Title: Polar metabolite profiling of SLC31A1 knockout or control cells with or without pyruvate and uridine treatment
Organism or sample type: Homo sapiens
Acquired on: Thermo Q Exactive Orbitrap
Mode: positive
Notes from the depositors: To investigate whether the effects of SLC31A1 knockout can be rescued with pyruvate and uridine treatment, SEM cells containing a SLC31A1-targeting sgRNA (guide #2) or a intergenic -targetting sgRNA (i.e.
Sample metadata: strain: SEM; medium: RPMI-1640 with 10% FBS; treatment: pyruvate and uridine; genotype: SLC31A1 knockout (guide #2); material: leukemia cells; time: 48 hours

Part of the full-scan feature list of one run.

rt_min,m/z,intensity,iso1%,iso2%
5.31,332.097,3.3e4,-,-
5.34,309.126,1.0e5,-,-
5.34,413.081,5.1e4,-,-
5.34,198.055,4.8e4,-,-
5.34,251.046,3.2e4,-,-
5.34,178.035,3.0e4,-,-
5.36,163.071,2.4e5,-,-
5.36,454.053,1.7e5,-,-
5.36,148.097,1.2e5,-,-
5.36,271.038,1.2e5,-,-
5.36,242.066,8.7e4,-,-
5.36,205.090,7.9e4,-,-
5.36,132.096,7.2e4,-,-
5.36,139.113,5.3e4,-,-
5.36,493.119,4.5e4,-,-
5.36,276.079,4.3e4,-,-
5.36,259.044,3.5e4,-,-
5.36,132.109,3.5e4,-,-
5.36,241.082,3.4e4,-,-
5.36,154.044,3.4e4,-,-
5.36,161.165,3.3e4,-,-
5.36,185.056,3.1e4,-,-
5.36,226.132,3.0e4,-,-
5.39,285.071,1.3e5,-,-
5.39,375.091,4.8e4,-,-
5.39,290.268,4.6e4,-,-
5.39,200.055,4.4e4,-,-
5.39,698.017,3.9e4,-,-
5.39,145.061,3.9e4,-,-
5.39,526.022,3.9e4,-,-
5.39,535.091,3.8e4,-,-
5.41,209.092,1.4e5,-,-
5.41,164.055,1.3e5,-,-
5.41,294.226,4.2e4,-,-
5.41,136.076,3.8e4,-,-
5.41,317.096,3.7e4,-,-
5.41,345.086,3.5e4,-,-
5.41,134.109,2.9e4,-,-
5.41,216.098,2.9e4,-,-
5.43,86.060,2.9e5,-,-
5.43,215.055,1.3e5,-,-
5.43,217.070,6.3e4,-,-
5.43,174.057,6.1e4,-,-
5.43,323.086,4.9e4,-,-
5.43,258.061,3.6e4,-,-
5.43,296.123,3.2e4,-,-
5.46,316.101,8.9e4,-,-
5.46,124.021,6.0e4,-,-
5.46,110.060,4.5e4,-,-
5.46,384.085,4.2e4,-,-
5.46,192.066,4.0e4,-,-
5.46,871.935,3.2e4,-,-
5.46,787.596,2.9e4,-,-
5.48,158.045,1.6e5,-,-
5.48,362.079,1.3e5,-,-
5.48,94.065,3.5e4,-,-
5.48,560.043,3.0e4,-,-
5.48,378.074,2.9e4,-,-
5.51,286.091,1.6e5,-,-
5.51,182.067,6.2e4,-,-
5.51,187.096,4.4e4,-,-
5.51,266.088,3.6e4,-,-
5.51,76.076,3.2e4,-,-
5.51,274.103,3.1e4,-,-
5.53,285.107,6.7e4,-,-
5.53,123.080,4.2e4,-,-
5.53,300.201,3.5e4,-,-
5.56,459.069,1.2e5,-,-
5.56,679.003,5.7e4,-,-
5.56,264.107,4.3e4,-,-
5.56,211.169,3.8e4,-,-
5.58,158.117,3.7e5,10,-
5.58,203.055,1.8e5,-,-
5.58,217.118,1.2e5,-,-
5.58,118.082,7.4e4,-,-
5.58,277.091,4.2e4,-,-
5.58,209.044,3.9e4,-,-
5.58,230.175,3.6e4,-,-
5.58,227.139,3.5e4,-,-
5.58,189.051,2.9e4,-,-
5.58,193.143,2.9e4,-,-
5.61,361.123,1.6e5,-,-
5.61,112.050,1.3e5,-,-
5.61,130.086,1.1e5,-,-
5.61,289.091,1.0e5,-,-
5.61,261.060,4.3e4,-,-
5.61,328.101,4.0e4,-,-
5.63,215.066,2.0e5,-,-
5.63,147.076,6.1e4,-,-
5.63,190.082,5.6e4,-,-
5.63,314.134,4.9e4,-,-
5.63,218.066,2.8e4,-,-
5.66,188.055,7.7e4,-,-
5.66,205.118,5.6e4,-,-
5.66,288.107,5.3e4,-,-
5.66,120.069,5.1e4,-,-
5.66,147.055,4.1e4,-,-
5.66,513.085,3.5e4,-,-
5.66,285.033,2.9e4,-,-
5.68,132.097,8.3e4,-,-
5.68,289.072,8.3e4,-,-
5.68,367.003,6.8e4,-,-
5.68,191.102,3.3e4,-,-
5.68,681.476,3.3e4,-,-
5.71,118.090,1.2e5,-,-
5.71,127.073,8.1e4,-,-
5.71,118.120,7.2e4,-,-
5.71,157.049,6.3e4,-,-
5.71,132.142,5.0e4,-,-
5.71,185.044,4.6e4,-,-
5.71,224.076,4.0e4,-,-
5.71,329.086,3.9e4,-,-
5.71,228.232,3.7e4,-,-
5.71,209.153,3.4e4,-,-
5.71,139.162,3.0e4,-,-
5.73,132.066,2.4e5,-,-
5.73,196.060,2.1e5,-,-
5.73,359.107,1.2e5,-,-
5.73,106.086,1.2e5,-,-
5.73,206.066,1.2e5,-,-
5.73,129.066,7.6e4,-,-
5.73,187.071,7.2e4,-,-
5.73,305.102,7.0e4,-,-
5.73,169.061,6.7e4,-,-
5.73,146.045,5.0e4,-,-
5.73,80.049,4.2e4,-,-
5.73,237.169,4.1e4,-,-
5.73,305.133,3.3e4,-,-
5.73,203.175,3.0e4,-,-
5.75,173.056,3.2e5,-,-
5.75,306.098,2.5e5,-,-
5.75,162.076,2.3e5,-,-
5.75,264.079,1.9e5,-,-
5.75,312.118,8.6e4,-,-
5.75,327.007,6.9e4,-,-
5.75,179.064,5.3e4,-,-
5.75,276.089,4.8e4,-,-
5.75,163.133,4.0e4,-,-
5.75,198.043,4.0e4,-,-
5.75,123.040,3.8e4,-,-
5.75,257.113,3.4e4,-,-
5.78,176.139,3.9e5,-,-
5.78,131.081,3.4e5,-,-
5.78,130.061,1.8e5,-,-
5.78,173.128,1.5e5,-,-
5.78,180.145,9.9e4,-,-
5.78,194.084,9.0e4,-,-
5.78,154.097,7.6e4,-,-
5.78,133.099,7.3e4,-,-
5.78,91.107,6.6e4,-,-
5.78,663.450,6.2e4,-,-
5.78,296.096,5.8e4,-,-
5.78,140.126,5.8e4,-,-
5.78,197.044,5.7e4,-,-
5.78,162.055,4.7e4,-,-
5.78,185.084,4.1e4,-,-
5.78,294.054,3.3e4,-,-
5.80,197.092,1.3e5,-,-
5.80,319.065,1.1e5,-,-
5.80,120.061,9.2e4,-,-
5.80,210.061,6.3e4,-,-
5.80,172.116,6.2e4,-,-
5.80,196.108,5.9e4,-,-
5.80,240.142,5.8e4,-,-
5.80,250.988,5.2e4,-,-
5.80,272.124,5.0e4,-,-
5.80,170.045,4.9e4,-,-
5.80,296.123,4.4e4,-,-
5.80,228.098,4.3e4,-,-
5.80,317.085,4.0e4,-,-
5.80,445.107,3.8e4,-,-
5.83,138.116,4.2e5,-,-
5.83,275.069,1.4e5,-,-
5.83,113.071,1.0e5,-,-
5.83,347.096,9.7e4,-,-
5.83,288.088,9.2e4,-,-
5.83,232.154,6.1e4,-,-
5.83,154.074,5.8e4,-,-
5.83,203.082,5.8e4,-,-
5.83,164.067,5.0e4,-,-
5.83,181.097,4.9e4,-,-
5.83,198.149,4.7e4,-,-
5.83,299.123,3.9e4,-,-
5.83,263.070,3.3e4,-,-
5.85,81.045,1.9e5,-,-
5.85,221.092,9.7e4,-,-
5.85,115.050,5.8e4,-,-
5.85,141.123,5.7e4,-,-
5.85,138.122,5.7e4,-,-
5.85,274.103,5.7e4,-,-
5.85,371.314,5.5e4,-,-
5.85,721.501,5.4e4,-,-
5.85,110.060,5.2e4,-,-
5.85,90.547,4.5e4,-,-
5.85,140.034,4.5e4,-,-
5.85,193.133,4.4e4,-,-
5.85,208.154,3.6e4,-,-
5.85,192.138,3.2e4,-,-
5.88,130.159,3.4e5,-,-
5.88,315.118,2.4e5,-,-
5.88,253.082,2.0e5,-,-
5.88,172.152,1.2e5,-,-
5.88,284.041,6.8e4,-,-
5.88,200.103,6.4e4,-,-
5.88,186.089,5.1e4,-,-
5.88,245.113,4.9e4,-,-
5.88,187.096,4.7e4,-,-
5.88,200.164,4.1e4,-,-
5.88,270.103,3.5e4,-,-
5.88,142.086,3.5e4,-,-
5.90,175.107,6.5e4,-,-
5.90,560.043,5.8e4,-,-
5.90,358.367,5.4e4,-,-
5.90,157.133,4.8e4,-,-
5.93,137.071,2.0e5,-,-
5.93,390.119,1.3e5,-,-
5.93,300.064,1.1e5,-,-
5.93,176.092,8.5e4,-,-
5.93,292.113,7.6e4,-,-
5.93,120.100,5.8e4,-,-
5.93,338.088,5.6e4,-,-
5.93,319.081,4.9e4,-,-
5.93,295.210,4.7e4,-,-
5.93,201.051,3.9e4,-,-
5.93,403.303,3.7e4,-,-
5.95,225.087,3.6e5,-,-
5.95,320.077,1.7e5,-,-
5.95,134.118,1.0e5,-,-
5.95,113.023,8.6e4,-,-
5.95,680.472,7.9e4,-,-
5.95,205.107,6.7e4,-,-
5.95,135.055,4.9e4,-,-
5.95,152.016,4.5e4,-,-
5.98,352.319,5.2e4,-,-
5.98,212.164,5.2e4,-,-
5.98,235.081,4.5e4,-,-
6.00,450.932,2.6e5,20,-
6.00,120.061,1.5e5,-,-
6.00,254.012,6.2e4,-,-
6.00,187.180,6.0e4,-,-
6.00,302.067,5.4e4,-,-
6.00,846.894,4.9e4,-,-
6.00,174.112,4.8e4,-,-
6.00,230.175,4.3e4,-,-
6.00,148.097,4.1e4,-,-
6.00,150.027,3.9e4,-,-
6.00,136.039,3.7e4,-,-
6.00,315.173,3.0e4,-,-
6.02,144.081,8.5e4,-,-
6.02,103.052,8.4e4,-,-
6.02,204.100,7.7e4,-,-
6.02,836.904,7.5e4,-,-
6.02,198.043,7.3e4,-,-
6.02,203.093,7.3e4,-,-
6.02,170.060,4.5e4,-,-
6.02,162.055,4.4e4,-,-
6.02,342.059,3.8e4,-,-
6.05,120.069,1.6e5,-,-
6.05,161.092,1.4e5,-,-
6.05,146.060,1.3e5,-,-
6.05,270.119,9.7e4,-,-
6.05,120.030,7.5e4,-,-
6.05,120.071,6.6e4,-,-
6.05,233.113,6.3e4,-,-
6.05,132.081,5.9e4,-,-
6.05,142.074,5.7e4,-,-
6.05,319.093,4.9e4,-,-
6.05,160.097,4.8e4,-,-
6.05,136.112,2.8e4,-,-
6.07,250.109,1.1e5,-,-
6.07,134.035,1.1e5,-,-
6.07,912.004,9.2e4,-,-
6.07,466.905,8.4e4,-,-
6.07,247.109,7.8e4,-,-
6.07,144.138,7.7e4,-,-
6.07,155.075,7.3e4,-,-
6.07,345.086,6.1e4,-,-
6.07,477.948,4.4e4,-,-
6.07,180.032,4.0e4,-,-
6.07,187.079,3.0e4,-,-
6.07,577.004,2.9e4,-,-
6.10,159.092,8.1e4,-,-
6.10,229.099,6.4e4,-,-
6.10,136.022,5.5e4,-,-
6.10,163.075,4.3e4,-,-
6.12,155.069,3.2e5,-,-
6.12,74.060,2.3e5,-,-
6.12,272.135,1.1e5,-,-
6.12,185.165,7.2e4,-,-
6.12,157.071,6.3e4,-,-
6.12,151.058,4.8e4,-,-
6.12,198.185,4.2e4,-,-
6.12,151.086,3.9e4,-,-
6.12,142.097,3.7e4,-,-
6.12,228.232,3.6e4,-,-
6.15,109.063,2.4e5,-,-
6.15,135.027,9.3e4,-,-
6.15,102.083,7.8e4,-,-
6.15,152.016,5.2e4,-,-
6.15,182.190,4.5e4,-,-
6.15,131.034,4.0e4,-,-
6.15,102.061,3.9e4,-,-
6.15,813.678,3.1e4,-,-
6.17,158.068,3.7e5,-,-
6.17,100.112,3.3e5,-,-
6.17,104.053,1.9e5,-,-
6.17,102.058,1.9e5,-,-
6.17,576.002,1.4e5,-,-
6.17,137.045,1.4e5,-,-
6.17,140.044,1.2e5,-,-
6.17,144.085,8.0e4,-,-
6.17,268.104,6.3e4,-,-
6.17,167.034,4.6e4,-,-
6.17,299.123,4.3e4,-,-
6.20,227.212,4.9e4,-,-
6.20,159.113,2.9e4,-,-
6.22,286.139,1.4e5,-,-
6.22,102.028,7.6e4,-,-
6.22,240.050,5.5e4,-,-
6.22,295.210,4.6e4,-,-
6.22,207.124,4.6e4,-,-
6.22,99.055,4.4e4,-,-
6.22,270.102,3.1e4,-,-
6.25,215.074,8.7e4,-,-
6.25,215.139,3.4e4,-,-
6.25,557.990,3.1e4,-,-
6.25,209.153,3.0e4,-,-
6.29,192.138,3.9e4,-,-
6.29,679.003,3.6e4,-,-
6.34,90.547,4.0e4,-,-
6.34,179.064,3.9e4,-,-
6.37,182.067,1.5e5,-,-
6.37,233.084,8.9e4,-,-
6.37,333.128,3.7e4,-,-
6.39,413.993,5.5e4,-,-
6.39,516.979,4.3e4,-,-
6.39,282.119,4.1e4,-,-
6.39,138.091,4.0e4,-,-
6.39,251.046,2.9e4,-,-
6.42,364.988,1.3e5,-,-
6.42,178.050,5.9e4,-,-
6.42,157.097,3.4e4,-,-
6.42,352.320,3.1e4,-,-
6.44,162.112,7.8e4,-,-
6.44,139.039,3.6e4,-,-
6.44,208.154,3.4e4,-,-
6.47,178.122,2.1e5,-,-
6.47,373.279,1.0e5,-,-
6.47,118.123,4.4e4,-,-
6.47,167.089,3.4e4,-,-
6.47,315.173,3.1e4,-,-
6.47,398.975,2.9e4,-,-
6.47,199.071,2.8e4,-,-
6.49,152.057,1.4e5,-,-
6.49,146.045,9.5e4,-,-
6.49,869.936,7.8e4,32,-
6.49,337.030,6.2e4,-,-
6.49,561.071,6.1e4,-,-
6.49,201.051,4.1e4,-,-
6.52,351.009,2.3e5,16,-
6.52,168.011,1.6e5,-,-
6.52,204.134,5.9e4,-,-
6.52,198.043,3.0e4,-,-
6.54,188.128,1.3e5,-,-
6.54,247.128,9.8e4,-,-
6.54,501.001,9.2e4,32,-
6.57,90.091,2.3e5,-,-
6.57,90.547,4.5e4,-,-
6.59,459.974,1.2e5,-,-
6.59,493.119,4.2e4,-,-
6.59,286.104,3.4e4,-,-
6.59,187.079,3.3e4,-,-
6.62,380.089,1.8e5,22,-
6.62,601.999,6.2e4,-,-
6.62,173.165,5.5e4,-,-
6.62,436.930,4.3e4,-,-
6.62,213.106,4.2e4,-,-
6.62,269.113,3.1e4,-,-
6.64,161.165,2.1e5,-,-
6.64,817.928,8.9e4,42,-
6.64,90.547,5.6e4,-,-
6.64,337.104,5.3e4,-,-
6.64,163.133,3.7e4,-,-
6.64,236.149,3.7e4,-,-
6.64,127.087,3.2e4,-,-
6.67,557.990,6.1e4,-,-
6.67,524.023,3.3e4,-,-
6.67,172.108,2.9e4,-,-
6.69,146.062,1.1e5,-,-
6.69,420.955,9.6e4,-,-
6.69,286.248,2.8e4,-,-
6.72,815.931,4.2e5,69,-
6.72,434.933,2.7e5,18,-
6.72,419.963,1.9e5,-,-
6.72,263.069,1.2e5,-,-
6.72,830.901,6.0e4,-,-
6.72,182.045,5.8e4,-,-
6.72,128.051,5.4e4,-,-
6.72,518.032,3.9e4,-,-
6.74,120.061,1.8e5,-,-
